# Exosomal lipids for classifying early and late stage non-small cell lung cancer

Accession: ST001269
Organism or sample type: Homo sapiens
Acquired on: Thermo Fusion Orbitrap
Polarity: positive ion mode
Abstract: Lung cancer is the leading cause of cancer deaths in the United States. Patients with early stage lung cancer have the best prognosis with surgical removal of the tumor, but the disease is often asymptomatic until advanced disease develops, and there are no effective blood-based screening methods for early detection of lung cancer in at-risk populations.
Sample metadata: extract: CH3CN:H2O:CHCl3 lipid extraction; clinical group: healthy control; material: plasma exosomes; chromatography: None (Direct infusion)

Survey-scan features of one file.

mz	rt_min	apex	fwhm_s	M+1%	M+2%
810.601	0.89	6.5e5	22	-	-
279.093	0.89	6.0e5	280	20	-
665.272	0.89	4.0e5	22	33	-
354.139	0.89	2.6e5	22	-	-
182.190	0.89	2.4e5	33	-	-
683.283	0.89	2.3e5	27	43	-
371.146	0.89	1.9e5	33	-	-
391.284	0.89	1.9e5	38	-	-
459.351	0.89	1.8e5	33	-	-
419.316	0.89	1.6e5	44	-	-
660.317	0.89	1.6e5	22	-	-
678.327	0.89	1.4e5	27	-	-
413.266	0.89	1.1e5	33	-	-
636.459	0.89	1.0e5	38	-	-
732.374	0.89	1.0e5	22	-	-
457.219	0.89	8.8e4	22	-	-
441.298	0.89	8.7e4	44	-	-
414.797	0.89	8.4e4	22	-	-
540.447	0.89	8.4e4	70	-	-
480.837	0.89	8.0e4	22	-	-
832.241	0.89	7.1e4	81	-	-
784.666	0.89	7.0e4	124	-	-
452.395	0.89	6.8e4	162	-	-
600.468	0.89	6.8e4	54	-	-
838.786	0.89	6.7e4	81	-	-
644.494	0.89	6.4e4	22	-	-
424.363	0.89	5.9e4	60	-	-
444.405	0.89	5.7e4	48	-	-
360.324	0.98	2.8e6	280	25	-
696.650	0.98	9.3e4	248	-	-
468.390	0.98	9.1e4	44	-	-
356.372	0.98	8.6e4	232	-	-
532.351	0.98	7.4e4	151	-	-
782.723	0.98	6.8e4	59	-	-
460.254	0.98	6.5e4	86	-	-
466.410	0.98	5.9e4	76	-	-
537.169	0.98	5.5e4	102	-	-
598.489	0.98	4.8e4	60	-	-
688.630	1.07	2.7e5	275	-	-
358.308	1.07	5.5e4	22	-	-
647.459	1.16	1.2e6	130	44	10
203.081	1.16	5.3e5	286	-	-
645.579	1.16	4.2e5	280	-	-
697.658	1.16	2.9e5	38	-	-
730.677	1.16	1.9e5	258	-	-
617.548	1.16	1.2e5	258	-	-
762.592	1.16	9.6e4	248	-	-
446.123	1.16	7.8e4	200	-	-
1009.912	1.16	7.8e4	156	-	-
173.449	1.16	7.2e4	54	-	-
432.238	1.16	6.6e4	151	-	-
1024.960	1.16	5.9e4	113	-	-
304.212	1.16	5.8e4	124	-	-
811.669	1.16	5.2e4	54	-	-
728.604	1.16	5.0e4	22	-	-
659.595	1.25	6.7e5	280	-	-
193.143	1.25	3.2e5	280	-	-
702.645	1.25	2.3e5	280	-	-
716.661	1.25	2.0e5	264	-	-
386.363	1.25	1.3e5	275	-	-
372.101	1.25	9.0e4	248	-	-
996.929	1.25	8.2e4	188	76	-
338.238	1.25	7.9e4	199	-	-
771.720	1.25	6.1e4	140	-	-
715.591	1.25	5.2e4	59	-	-
661.553	1.25	5.2e4	81	-	-
685.415	1.34	1.5e5	102	43	-
352.246	1.34	5.2e4	32	-	-
368.425	1.43	1.8e5	275	-	-
300.199	1.43	8.2e4	48	-	-
1018.971	1.43	7.1e4	183	-	-
582.546	1.43	6.8e4	188	-	-
804.551	1.43	5.3e4	129	-	-
1008.908	1.52	9.2e4	221	-	-
440.410	1.52	5.7e4	54	-	-
274.274	1.52	5.4e4	81	-	-
614.587	1.52	5.0e4	32	-	-
373.351	1.61	2.7e5	280	-	-
624.236	1.61	8.2e4	65	-	-
235.206	1.61	7.4e4	205	-	-
772.585	1.61	7.0e4	108	-	-
906.848	1.61	5.8e4	75	-	-
640.490	1.61	5.7e4	97	-	-
818.723	1.61	5.4e4	59	-	-
739.650	1.61	5.2e4	102	-	-
795.609	1.61	5.1e4	59	-	-
759.587	1.61	5.0e4	27	-	-
688.499	1.70	6.6e4	97	-	-
359.204	1.70	6.0e4	102	-	-
590.393	1.70	5.7e4	70	-	-
628.615	1.70	5.4e4	48	-	-
688.551	1.70	5.3e4	54	-	-
713.422	1.70	4.9e4	43	-	-
300.202	1.79	4.9e5	70	-	-
853.726	1.79	5.9e4	75	-	-
795.727	1.79	5.1e4	22	-	-
781.557	1.88	7.2e4	140	-	-
618.551	1.88	5.5e4	59	-	-
703.649	1.88	4.9e4	32	-	-
905.836	1.88	4.8e4	65	-	-
973.774	1.97	5.5e4	48	-	-
227.164	1.97	5.4e4	32	-	-
688.603	1.97	5.3e4	92	-	-
1017.968	2.06	8.4e4	210	-	-
696.577	2.06	6.9e4	70	-	-
647.574	2.06	6.7e4	65	-	-
446.296	2.06	5.2e4	54	-	-
199.169	2.15	1.6e5	264	-	-
606.406	2.15	5.8e4	75	-	-
696.607	2.15	5.6e4	118	-	-
300.202	2.24	6.3e5	32	-	-
673.611	2.24	4.8e5	280	-	-
758.708	2.24	7.2e4	140	-	-
226.951	2.24	7.0e4	75	-	-
844.739	2.24	6.0e4	54	-	-
311.314	2.24	5.7e4	81	-	-
877.726	2.24	5.7e4	75	-	-
352.246	2.24	4.7e4	32	-	-
687.548	2.33	1.0e5	226	-	-
611.184	2.33	5.7e4	108	-	-
624.593	2.33	5.6e4	86	-	-
766.575	2.33	4.9e4	65	-	-
428.410	2.42	5.9e4	102	-	-
754.756	2.42	5.1e4	65	-	-
669.622	2.51	7.8e4	172	-	-
818.723	2.51	5.7e4	32	-	-
239.162	2.51	5.1e4	65	-	-
496.421	2.60	7.7e4	189	-	-
510.436	2.60	6.5e4	173	-	-
532.369	2.60	6.1e4	81	-	-
628.615	2.60	5.2e4	27	-	-
760.218	2.69	6.3e4	145	-	-
717.616	2.69	6.0e4	129	-	-
251.164	2.69	5.4e4	22	-	-
558.348	2.69	5.2e4	32	-	-
283.263	2.69	4.8e4	27	-	-
723.661	2.87	5.6e4	48	-	-
540.447	2.87	5.1e4	81	-	-
743.689	2.96	2.3e5	275	-	-
384.334	2.96	6.9e4	178	-	-
518.336	2.96	6.3e4	32	-	-
280.263	2.96	5.6e4	48	-	-
687.443	2.96	4.8e4	38	-	-
853.805	3.14	6.8e4	205	-	-
606.406	3.14	6.7e4	54	-	-
614.536	3.14	5.2e4	27	-	-
469.329	3.22	7.6e4	178	-	-
661.602	3.22	7.1e4	199	-	-
722.681	3.22	6.9e4	38	-	-
786.601	3.31	1.3e6	167	-	-
512.504	3.31	6.7e4	183	-	-
835.604	3.31	6.0e4	162	-	-
537.169	3.31	5.5e4	38	-	-
337.235	3.40	3.8e5	280	-	-
715.658	3.40	3.5e5	280	-	-
674.614	3.40	2.4e5	264	-	-
344.226	3.40	1.2e5	215	-	-
745.643	3.40	8.8e4	232	-	-
881.757	3.40	8.7e4	221	-	-
675.569	3.40	8.4e4	215	-	-
665.606	3.40	7.6e4	188	-	-
217.107	3.40	7.6e4	200	-	-
584.427	3.40	6.4e4	151	-	-
316.285	3.40	6.2e4	140	-	-
695.574	3.49	1.1e5	253	-	-
210.170	3.49	9.8e4	226	-	-
641.606	3.49	7.5e4	32	-	-
906.848	3.49	6.4e4	70	-	-
671.574	3.58	4.4e5	275	-	-
429.089	3.58	1.1e5	259	-	-
482.405	3.58	1.1e5	259	-	-
537.165	3.67	1.5e5	264	-	-
852.801	3.67	1.3e5	226	-	-
685.203	3.67	7.9e4	199	-	-
685.669	3.67	6.8e4	32	-	-
328.357	3.67	6.2e4	167	-	-
786.601	3.76	1.2e6	43	-	-
300.202	3.76	8.7e5	86	-	-
685.436	3.76	5.7e5	275	-	-
697.658	3.76	3.0e5	237	45	-
757.704	3.76	1.4e5	248	-	-
744.692	3.76	1.2e5	248	-	-
775.595	3.76	1.1e5	258	-	-
250.178	3.76	8.4e4	231	-	-
624.593	3.76	6.5e4	38	-	-
408.308	3.85	3.5e5	275	-	-
729.673	3.85	3.1e5	275	-	-
646.583	3.85	1.9e5	264	-	-
338.267	3.85	1.0e5	242	-	-
562.380	3.85	9.2e4	194	-	-
546.367	3.85	7.9e4	205	-	-
1023.773	3.85	6.4e4	135	-	-
529.399	3.94	3.3e5	280	-	-
701.410	3.94	1.1e5	242	-	-
834.754	3.94	7.4e4	205	-	-
703.600	3.94	7.3e4	205	-	-
228.232	3.94	6.3e4	65	-	-
376.298	4.03	1.9e5	275	-	-
316.256	4.03	1.8e5	275	-	-
424.282	4.03	9.9e4	248	-	-
402.270	4.03	7.6e4	59	-	-
673.589	4.12	9.0e4	221	-	-
538.162	4.12	8.6e4	232	-	-
687.626	4.30	5.7e5	275	-	-
631.564	4.30	3.1e5	280	48	-
550.629	4.30	2.5e5	280	-	-
497.343	4.30	7.6e4	226	-	-
731.606	4.30	7.3e4	65	-	-
784.666	4.30	6.8e4	70	-	-
701.642	4.39	4.6e5	275	-	-
463.146	4.57	3.1e5	275	-	-
355.070	4.57	1.4e5	258	-	-
516.208	4.57	1.1e5	275	-	-
236.113	4.57	8.8e4	248	-	-
386.326	4.57	8.7e4	226	-	-
397.306	4.57	8.0e4	232	-	-
758.222	4.66	1.8e5	280	55	-
879.741	4.66	1.1e5	242	-	-
789.620	4.66	1.1e5	253	-	-
272.186	4.66	1.0e5	248	-	-
214.253	4.66	9.5e4	118	-	-
786.601	4.75	1.4e6	22	-	-
372.347	4.75	1.1e6	280	-	-
680.634	4.75	3.7e5	275	-	-
200.237	4.75	2.2e5	91	-	-
599.390	4.75	2.2e5	275	-	-
672.577	4.75	2.1e5	275	-	-
834.601	4.75	1.5e5	264	-	-
415.212	4.75	1.3e5	253	-	-
732.554	4.75	1.2e5	258	-	-
611.580	4.75	1.1e5	258	-	-
530.403	4.75	1.1e5	258	-	-
476.199	4.75	1.0e5	258	-	-
284.258	4.75	9.9e4	54	-	-
785.653	4.75	8.5e4	258	-	-
537.572	4.75	8.4e4	22	-	-
409.312	4.75	8.4e4	253	-	-
344.228	4.84	1.8e6	118	-	-
782.569	4.84	1.1e6	275	-	-
686.439	4.84	2.6e5	275	-	-
744.510	4.84	2.0e5	97	-	-
286.310	4.84	1.7e5	275	-	-
266.173	4.84	1.1e5	253	-	-
1001.791	4.84	1.1e5	215	-	-
899.789	4.84	1.0e5	215	-	-
836.843	4.84	9.9e4	145	-	-
460.312	4.84	8.5e4	253	-	-
761.588	4.93	4.8e5	275	-	-
271.274	4.93	4.0e5	118	-	-
536.165	4.93	3.9e5	280	-	-
660.598	4.93	3.1e5	275	-	-
204.089	4.93	1.7e5	280	-	-
807.573	4.93	1.6e5	269	-	-
794.606	4.93	1.1e5	258	-	-
550.217	4.93	9.6e4	258	-	-
400.378	5.02	1.6e6	280	25	-
315.253	5.02	1.1e6	280	-	-
462.147	5.02	9.6e5	280	-	-
316.212	5.02	7.8e5	280	20	-
445.120	5.02	6.0e5	286	30	25
220.178	5.02	5.0e5	75	-	-
736.543	5.02	4.8e5	135	49	-
638.608	5.02	4.5e5	280	47	46
298.310	5.02	4.3e5	269	24	-
785.588	5.02	4.3e5	275	-	-
371.101	5.02	3.1e5	280	-	-
666.640	5.02	3.0e5	280	-	-
228.196	5.02	2.7e5	253	-	-
300.326	5.02	2.4e5	269	-	-
331.224	5.02	2.3e5	75	-	-
681.637	5.02	2.1e5	269	-	-
464.143	5.02	2.0e5	275	-	-
226.180	5.02	1.9e5	275	-	-
684.203	5.02	1.7e5	275	-	-
270.315	5.02	1.6e5	275	-	-
430.389	5.02	1.3e5	275	-	-
417.369	5.02	1.2e5	48	-	-
261.185	5.02	1.2e5	286	-	-
722.681	5.02	1.2e5	59	-	-
551.632	5.02	1.1e5	258	-	-
822.827	5.02	1.1e5	86	-	-
346.295	5.02	1.1e5	59	-	-
602.375	5.02	1.1e5	156	-	-
259.190	5.02	1.0e5	258	-	-
286.274	5.11	1.3e6	258	16	-
228.269	5.11	6.4e5	178	15	-
332.280	5.11	5.2e5	275	-	-
268.263	5.11	3.0e5	253	-	-
906.710	5.11	1.9e5	75	62	-
308.134	5.11	1.9e5	275	-	-
303.193	5.11	1.8e5	54	-	-
217.084	5.11	1.6e5	118	-	-
650.396	5.11	1.5e5	70	-	-
568.406	5.11	1.4e5	70	-	-
514.322	5.11	1.2e5	124	-	-
618.406	5.11	1.1e5	108	-	-
377.233	5.11	1.1e5	70	-	-
244.263	5.20	6.0e6	129	15	-
288.290	5.20	5.9e6	237	18	-
344.228	5.20	4.8e6	22	14	-
195.102	5.20	3.3e6	102	9	-
272.295	5.20	2.4e6	108	15	-
682.671	5.20	2.1e6	275	42	11
753.613	5.20	2.1e6	280	44	-
316.321	5.20	1.9e6	145	21	-
663.454	5.20	1.9e6	145	48	11
270.279	5.20	1.8e6	275	15	-
874.786	5.20	7.6e5	231	65	-
752.749	5.20	6.1e5	269	50	-
848.770	5.20	4.6e5	205	59	-
850.786	5.20	4.0e5	275	69	-
694.496	5.20	3.3e5	75	46	-
496.340	5.20	3.2e5	275	-	-
806.570	5.20	2.9e5	280	-	-
610.577	5.20	2.7e5	280	-	-
299.162	5.20	2.7e5	48	-	-
279.159	5.20	2.6e5	280	-	-
186.222	5.20	2.4e5	205	-	-
599.444	5.20	2.3e5	32	-	-
606.370	5.20	2.2e5	75	-	-
656.458	5.20	2.2e5	91	-	-
700.484	5.20	2.2e5	81	-	-
330.300	5.20	2.1e5	183	-	-
299.306	5.20	2.0e5	113	-	-
674.672	5.20	2.0e5	275	-	-
459.280	5.20	1.9e5	43	-	-
312.253	5.20	1.8e5	59	-	-
173.449	5.20	1.7e5	140	-	-
788.537	5.20	1.7e5	102	-	-
664.603	5.20	1.6e5	97	-	-
459.416	5.20	1.5e5	81	-	-
223.096	5.20	1.5e5	48	-	-
530.354	5.20	1.4e5	86	-	-
338.342	5.29	1.8e7	129	23	2
529.462	5.29	1.3e7	16	37	6
388.254	5.29	7.2e6	22	19	-
432.280	5.29	7.2e6	22	19	-
548.504	5.29	5.9e6	16	37	-
476.307	5.29	5.7e6	32	17	-
680.480	5.29	4.1e6	161	44	10
202.078	5.29	3.9e6	286	-	-
193.122	5.29	3.8e6	54	10	46
666.618	5.29	3.7e6	275	45	11
219.174	5.29	3.6e6	65	-	-
675.678	5.29	3.6e6	275	51	10
520.333	5.29	3.4e6	65	24	-
578.514	5.29	3.2e6	16	41	-
758.569	5.29	2.7e6	280	48	9
300.202	5.29	2.6e6	27	-	-
654.640	5.29	2.4e6	275	44	8
564.359	5.29	2.3e6	70	25	-
369.352	5.29	2.2e6	275	27	-
473.399	5.29	2.1e6	16	34	-
221.154	5.29	2.1e6	32	12	-
327.201	5.29	2.0e6	22	13	-
560.328	5.29	1.9e6	22	27	-
696.686	5.29	1.9e6	275	43	14
516.302	5.29	1.8e6	22	22	-
786.601	5.29	1.8e6	27	45	9
668.655	5.29	1.7e6	275	39	10
282.279	5.29	1.7e6	16	-	-
472.275	5.29	1.6e6	22	19	-
583.470	5.29	1.6e6	22	45	-
235.169	5.29	1.5e6	167	14	-
371.228	5.29	1.5e6	22	17	-
710.702	5.29	1.5e6	275	52	22
640.624	5.29	1.4e6	275	43	45
724.718	5.29	1.4e6	275	42	-
604.354	5.29	1.3e6	27	27	-
564.499	5.29	1.2e6	16	40	-
284.295	5.29	1.2e6	16	-	-
209.117	5.29	1.2e6	38	-	-
291.195	5.29	1.2e6	16	-	-
203.086	5.29	1.2e6	286	-	-
760.585	5.29	1.1e6	275	-	-
580.494	5.29	1.1e6	16	-	-
738.733	5.29	1.1e6	275	46	-
564.447	5.29	1.1e6	22	27	-
428.249	5.29	1.1e6	22	18	-
283.175	5.29	1.0e6	22	-	-
304.285	5.29	1.0e6	75	21	-
648.380	5.29	1.0e6	32	25	-
626.608	5.29	9.8e5	275	42	14
652.500	5.29	9.8e5	16	31	-
606.546	5.29	9.8e5	16	-	-
520.421	5.29	9.7e5	22	39	-
336.326	5.29	9.6e5	22	-	-
810.601	5.29	9.6e5	221	51	-
668.634	5.29	9.6e5	161	49	-
608.473	5.29	9.4e5	22	39	-
784.585	5.29	9.1e5	275	-	-
608.385	5.29	9.0e5	75	33	-
876.801	5.29	8.6e5	178	50	-
476.395	5.29	8.5e5	16	-	-
310.310	5.29	8.4e5	22	-	-
256.263	5.29	8.2e5	22	-	-
505.425	5.29	8.2e5	16	-	-
1057.916	5.29	8.0e5	22	65	-
533.457	5.29	8.0e5	16	-	-
272.258	5.29	7.6e5	27	-	-
